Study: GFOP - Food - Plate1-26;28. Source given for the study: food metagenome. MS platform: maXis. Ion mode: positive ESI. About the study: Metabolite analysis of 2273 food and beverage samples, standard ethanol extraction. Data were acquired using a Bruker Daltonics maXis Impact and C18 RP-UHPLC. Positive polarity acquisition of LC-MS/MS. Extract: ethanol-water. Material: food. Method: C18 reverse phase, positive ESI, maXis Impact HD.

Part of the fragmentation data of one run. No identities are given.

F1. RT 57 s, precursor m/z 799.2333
{"mz": [127.040,139.038,179.033,188.071,189.073,205.097,275.054,287.056,291.086,305.067,317.067,425.087,443.100,595.151], "intensity": [20,14,17,100,11,66,20,30,25,20,13,10,18,14]}

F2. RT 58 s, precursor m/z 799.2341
{"mz": [127.040,188.071,189.076,205.096,275.053,287.053,291.087,299.054,305.067,317.068,409.093,425.092,443.097,595.146], "intensity": [13,100,11,42,25,23,23,13,19,16,12,11,22,15]}

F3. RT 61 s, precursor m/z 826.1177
{"mz": [188.070,203.051,205.095,206.095,622.029,623.036,624.029,644.014], "intensity": [26,8,16,2,100,13,3,3]}

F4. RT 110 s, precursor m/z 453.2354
{"mz": [119.049,128.116,129.102,147.044,148.045,217.131,218.118,235.141,260.138,291.179,309.100,380.180,453.233], "intensity": [4,6,3,100,11,3,9,4,5,9,3,3,46]}

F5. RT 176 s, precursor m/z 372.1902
{"mz": [114.103,131.128,157.108,267.100,277.085,278.056,291.163,293.080,294.085,295.097,296.100,321.076,322.078,372.190], "intensity": [13,33,40,11,16,11,50,43,10,100,23,72,15,15]}

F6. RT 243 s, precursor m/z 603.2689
{"mz": [227.057,245.044,245.070,263.080,264.083,267.073,281.089,415.094,415.164,416.168,417.171,433.173], "intensity": [11,5,30,84,6,4,7,4,100,30,6,5]}

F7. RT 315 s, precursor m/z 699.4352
{"mz": [269.104,287.117,351.182,353.231,365.267,367.178,367.283,369.195,370.199,385.187,387.205,388.210,389.210,699.435], "intensity": [4,4,6,6,3,4,6,89,21,4,100,18,4,14]}

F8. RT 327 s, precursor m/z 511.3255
{"mz": [203.056,285.106,331.263,333.278,511.324], "intensity": [8,5,17,6,100]}

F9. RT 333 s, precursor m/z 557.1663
{"mz": [127.037,145.027,146.032,169.049,170.048,177.054,178.058,285.079,303.089,387.202], "intensity": [2,19,2,23,2,100,16,3,3,3]}

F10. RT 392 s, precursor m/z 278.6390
{"mz": [104.107,112.991,124.999,131.001,136.932,154.943,162.949,172.953,180.960,184.073,190.965,198.966,216.979,228.976], "intensity": [33,19,31,19,11,25,12,21,11,100,10,24,24,18]}

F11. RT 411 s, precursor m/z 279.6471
{"mz": [104.107,112.991,124.999,131.002,136.930,149.013,154.942,172.953,180.956,184.074,198.966,210.967,216.977,228.979], "intensity": [37,26,35,27,22,20,16,15,19,100,26,16,31,21]}

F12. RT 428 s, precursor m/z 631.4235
{"mz": [317.178,318.186,333.201,335.189,336.193,337.106,337.196,338.107,353.200,354.201,371.203,595.402,629.355], "intensity": [16,3,9,100,16,4,4,2,80,19,3,4,3]}

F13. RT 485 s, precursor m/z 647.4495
{"mz": [184.072,317.209,335.214,336.226,337.207,353.229,354.234,387.202,629.441,645.425,647.448], "intensity": [4,5,4,2,3,5,2,1,2,2,100]}

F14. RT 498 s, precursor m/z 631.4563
{"mz": [301.218,317.204,319.222,320.222,335.218,336.222,353.233,354.239,613.442,614.448,615.451,629.434,631.455], "intensity": [3,3,6,2,36,7,2,2,54,20,6,3,100]}

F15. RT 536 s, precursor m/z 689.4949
{"mz": [335.217,337.236,374.265,391.247,393.265,686.474,687.482,689.496], "intensity": [3,3,3,2,3,3,37,100]}

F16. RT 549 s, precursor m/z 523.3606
{"mz": [521.344,523.361], "intensity": [9,100]}

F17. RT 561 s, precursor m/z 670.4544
{"mz": [313.269,575.504,576.484,667.396,667.451,670.455], "intensity": [4,12,5,8,6,100]}

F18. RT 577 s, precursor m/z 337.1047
{"mz": [81.071,147.119,256.266,257.267,298.311,299.312,337.100], "intensity": [3,4,24,5,100,12,5]}

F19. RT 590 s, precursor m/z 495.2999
{"mz": [492.550,495.300], "intensity": [4,100]}

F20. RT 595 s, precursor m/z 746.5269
{"mz": [184.072,239.234,337.273,389.254,447.290,505.334,563.375,575.503,576.509,602.523,603.535,604.537,605.548,621.417], "intensity": [30,10,11,13,10,11,9,100,43,16,75,36,25,9]}

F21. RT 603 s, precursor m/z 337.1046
{"mz": [88.075,218.871], "intensity": [100,27]}

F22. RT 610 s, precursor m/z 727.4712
{"mz": [87.044,184.074,475.291,626.525,627.539,704.466,704.963,727.470], "intensity": [4,19,4,4,4,5,7,100]}

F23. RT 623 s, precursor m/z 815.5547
{"mz": [184.073,185.078,616.575,621.419,632.563,633.554,634.572,635.581,650.577,652.591,687.620,688.626,813.513,815.559], "intensity": [51,3,3,4,5,3,5,5,3,4,5,3,8,100]}

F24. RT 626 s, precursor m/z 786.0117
{"mz": [184.073,185.076,786.014], "intensity": [100,4,40]}

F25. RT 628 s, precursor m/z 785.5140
{"mz": [184.073,185.077,475.284,533.337,785.515], "intensity": [100,4,2,2,56]}

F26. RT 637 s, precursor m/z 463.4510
{"mz": [95.085,253.215,254.215,463.445], "intensity": [20,100,9,19]}

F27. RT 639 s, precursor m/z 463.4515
{"mz": [253.215,254.220,463.451], "intensity": [100,21,35]}

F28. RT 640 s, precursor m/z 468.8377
{"mz": [223.068,426.376,466.535], "intensity": [3,3,100]}

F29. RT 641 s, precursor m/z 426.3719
{"mz": [137.096,149.098,163.111,165.090,166.096,173.095,175.111,177.091,191.106,205.121,219.139,233.152,303.231,426.372], "intensity": [5,17,14,100,5,5,6,24,17,15,9,6,5,27]}

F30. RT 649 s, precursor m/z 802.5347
{"mz": [146.982,164.992,184.071,521.310,597.490,598.493,619.470,620.474,621.474,743.466,744.465,799.483,800.475,802.544], "intensity": [79,9,36,19,21,16,66,23,12,63,23,33,18,100]}

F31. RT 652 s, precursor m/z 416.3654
{"mz": [122.075,137.061,150.066,151.075,152.079,153.083,163.075,164.085,177.090,191.107,192.109,416.365], "intensity": [3,2,31,100,17,2,3,2,8,20,3,42]}

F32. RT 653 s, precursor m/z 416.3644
{"mz": [122.073,123.081,150.067,151.075,152.080,163.073,164.082,177.091,191.107,192.111,416.364], "intensity": [3,3,21,100,12,2,2,6,17,2,29]}

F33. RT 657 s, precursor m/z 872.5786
{"mz": [184.073,200.115,533.322,591.374,601.519,649.413,707.455,765.500,849.566,850.076,869.726,870.599,870.709,872.574], "intensity": [7,2,5,4,2,4,2,2,2,2,4,2,3,100]}

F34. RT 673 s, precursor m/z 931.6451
{"mz": [599.493,621.418,931.643], "intensity": [3,2,100]}

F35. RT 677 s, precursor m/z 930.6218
{"mz": [115.075,117.089,229.141,337.170,475.294,505.330,533.334,591.374,599.506,649.415,707.464,765.502,928.626,930.618], "intensity": [3,2,2,4,3,2,2,3,4,2,3,3,2,100]}

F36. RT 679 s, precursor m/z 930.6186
{"mz": [87.046,115.075,157.124,229.137,417.244,475.288,591.372,599.510,649.422,707.454,928.139,930.616], "intensity": [2,2,2,2,3,3,2,4,3,2,3,100]}

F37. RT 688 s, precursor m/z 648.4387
{"mz": [438.796,447.291,648.441], "intensity": [3,4,100]}

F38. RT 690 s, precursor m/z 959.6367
{"mz": [99.084,175.133,337.170,591.368,599.511,649.409,707.458,795.525,823.540,959.639], "intensity": [3,2,4,3,4,3,3,2,2,100]}

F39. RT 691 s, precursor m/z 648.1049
{"mz": [647.424,647.755,648.105,648.312,648.387,648.441], "intensity": [21,22,100,6,9,93]}

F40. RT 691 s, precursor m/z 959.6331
{"mz": [99.080,203.127,591.373,599.497,649.419,707.455,765.504,957.167,959.639], "intensity": [3,3,3,6,3,3,3,4,100]}

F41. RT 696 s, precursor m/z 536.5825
{"mz": [280.265,281.269,282.281,283.285,284.293,299.304,363.169,536.584], "intensity": [10,5,13,6,6,5,7,100]}

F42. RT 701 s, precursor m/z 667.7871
{"mz": [666.773,667.105,667.449,667.785,668.124], "intensity": [19,53,100,100,53]}

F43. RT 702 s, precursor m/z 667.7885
{"mz": [666.770,667.102,667.449,667.786,668.124], "intensity": [22,22,80,100,56]}

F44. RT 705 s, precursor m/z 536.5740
{"mz": [270.321,282.279,283.291,284.298], "intensity": [26,100,25,35]}

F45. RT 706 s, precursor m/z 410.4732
{"mz": [410.398,410.474], "intensity": [5,100]}

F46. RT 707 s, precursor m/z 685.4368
{"mz": [685.436], "intensity": [100]}

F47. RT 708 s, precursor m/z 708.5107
{"mz": [439.202,495.267,496.269,497.271,551.328,552.329,553.337,607.298,607.392,608.393,609.397,663.453,664.458,665.462], "intensity": [11,54,21,3,84,32,6,4,99,43,8,100,41,10]}

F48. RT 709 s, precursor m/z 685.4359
{"mz": [685.231,685.436], "intensity": [1,100]}

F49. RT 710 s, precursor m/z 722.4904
{"mz": [439.201,495.265,496.270,551.329,552.331,607.391,608.395,609.398,663.453,664.455,665.462,685.437,686.439], "intensity": [4,24,8,32,11,33,14,3,24,10,3,100,28]}

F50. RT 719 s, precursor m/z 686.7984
{"mz": [615.496,686.799], "intensity": [4,100]}

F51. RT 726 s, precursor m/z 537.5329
{"mz": [281.294,282.279,283.282,299.305,535.325], "intensity": [9,100,24,23,51]}

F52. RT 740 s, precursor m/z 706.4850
{"mz": [705.462,705.796,706.147,706.402,706.484,706.651,706.824], "intensity": [8,6,84,6,100,5,34]}

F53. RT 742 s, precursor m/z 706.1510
{"mz": [467.310,706.150], "intensity": [8,100]}

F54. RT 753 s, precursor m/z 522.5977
{"mz": [521.304,522.597], "intensity": [10,100]}

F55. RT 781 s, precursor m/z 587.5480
{"mz": [587.419,587.550], "intensity": [2,100]}
